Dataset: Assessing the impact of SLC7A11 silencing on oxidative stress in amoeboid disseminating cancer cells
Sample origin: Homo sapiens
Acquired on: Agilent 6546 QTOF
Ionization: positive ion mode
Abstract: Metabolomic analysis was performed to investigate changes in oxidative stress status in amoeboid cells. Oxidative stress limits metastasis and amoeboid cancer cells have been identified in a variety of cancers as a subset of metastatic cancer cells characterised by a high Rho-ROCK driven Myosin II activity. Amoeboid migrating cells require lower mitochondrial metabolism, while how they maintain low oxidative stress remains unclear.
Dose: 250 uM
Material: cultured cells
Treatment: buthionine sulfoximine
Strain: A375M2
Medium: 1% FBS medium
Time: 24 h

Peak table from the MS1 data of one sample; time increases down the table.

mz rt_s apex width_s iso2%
315.174 819 1.0e4 9 -
126.126 819 5.9e3 117 -
524.242 821 7.5e3 4 -
182.022 822 4.4e4 4 -
419.054 822 3.2e4 5 -
189.067 822 3.0e4 6 -
373.057 822 2.8e4 5 -
549.011 822 2.3e4 6 -
307.108 822 2.1e4 6 -
329.089 822 2.1e4 5 -
313.094 822 2.1e4 5 -
285.100 822 1.7e4 4 -
186.020 822 1.2e4 5 -
354.076 822 1.2e4 4 -
570.993 822 1.1e4 5 -
403.077 822 1.1e4 5 -
142.030 822 9.5e3 5 -
555.025 822 7.8e3 5 -
533.040 822 7.5e3 5 -
724.970 822 7.2e3 4 -
187.027 822 7.0e3 4 -
592.975 822 5.8e3 4 -
841.242 823 2.6e4 4 -
471.301 823 9.5e3 4 -
819.260 823 8.7e3 4 -
214.015 823 6.3e3 4 -
251.100 824 1.3e4 5 -
523.120 824 8.6e3 5 -
446.214 826 1.7e4 5 -
461.267 826 6.4e3 17 -
412.859 827 1.3e4 191 -
320.157 828 1.6e4 5 -
773.266 829 1.2e4 4 -
376.146 829 7.7e3 6 -
414.102 829 6.0e3 6 -
450.806 830 6.8e3 117 -
333.247 831 3.9e4 5 -
459.252 831 1.1e4 9 -
311.264 831 6.3e3 6 -
503.277 834 1.1e4 9 -
257.147 835 7.8e3 5 -
547.303 835 7.7e3 10 -
172.204 836 1.2e4 6 -
266.170 837 3.1e4 5 -
226.178 837 5.9e3 4 -
591.328 838 6.1e3 10 -
198.183 838 6.0e3 4 -
239.965 840 6.9e3 42 -
456.823 843 7.5e3 147 -
471.179 844 2.0e4 6 -
487.188 844 6.0e3 11 -
341.154 847 7.0e3 12 -
420.206 848 7.4e3 5 -
218.887 848 6.8e3 168 -
181.095 850 8.5e3 5 -
229.098 850 7.3e3 7 -
311.100 851 3.9e4 5 -
687.208 851 2.2e4 6 14
709.189 851 6.4e3 4 -
263.123 852 9.2e3 6 -
496.335 853 7.4e3 60 -
304.297 857 1.3e4 13 -
202.215 860 1.0e4 5 -
687.209 860 9.8e3 6 -
200.235 860 8.9e3 4 -
447.289 861 3.6e4 14 -
313.246 862 7.2e3 4 -
490.293 863 7.1e3 9 -
117.930 863 7.0e3 17 -
320.291 865 6.0e3 4 -
536.279 866 1.8e4 5 -
514.297 867 7.2e3 4 -
236.898 868 2.9e4 209 -
242.282 870 4.2e4 5 -
589.448 870 1.9e4 6 -
360.271 870 8.9e3 5 -
611.429 870 6.7e3 6 -
298.868 873 1.1e4 114 -
235.128 874 7.2e3 11 -
366.139 875 3.1e4 5 -
343.328 875 6.3e3 5 -
393.112 875 6.2e3 5 -
325.319 875 6.1e3 4 -
1273.454 876 3.1e4 4 -
332.597 876 2.9e4 6 -
710.192 876 2.3e4 6 -
481.168 876 1.7e4 6 -
840.148 876 1.6e4 6 -
846.164 876 1.2e4 6 -
323.592 876 1.1e4 6 -
716.209 876 1.1e4 6 -
553.385 876 1.1e4 7 -
471.215 876 1.0e4 8 -
694.214 876 9.9e3 6 -
824.180 876 8.2e3 6 -
356.120 876 8.1e3 4 -
862.131 876 7.5e3 8 -
778.179 876 6.5e3 5 -
336.116 876 6.4e3 5 -
336.175 877 9.7e3 6 -
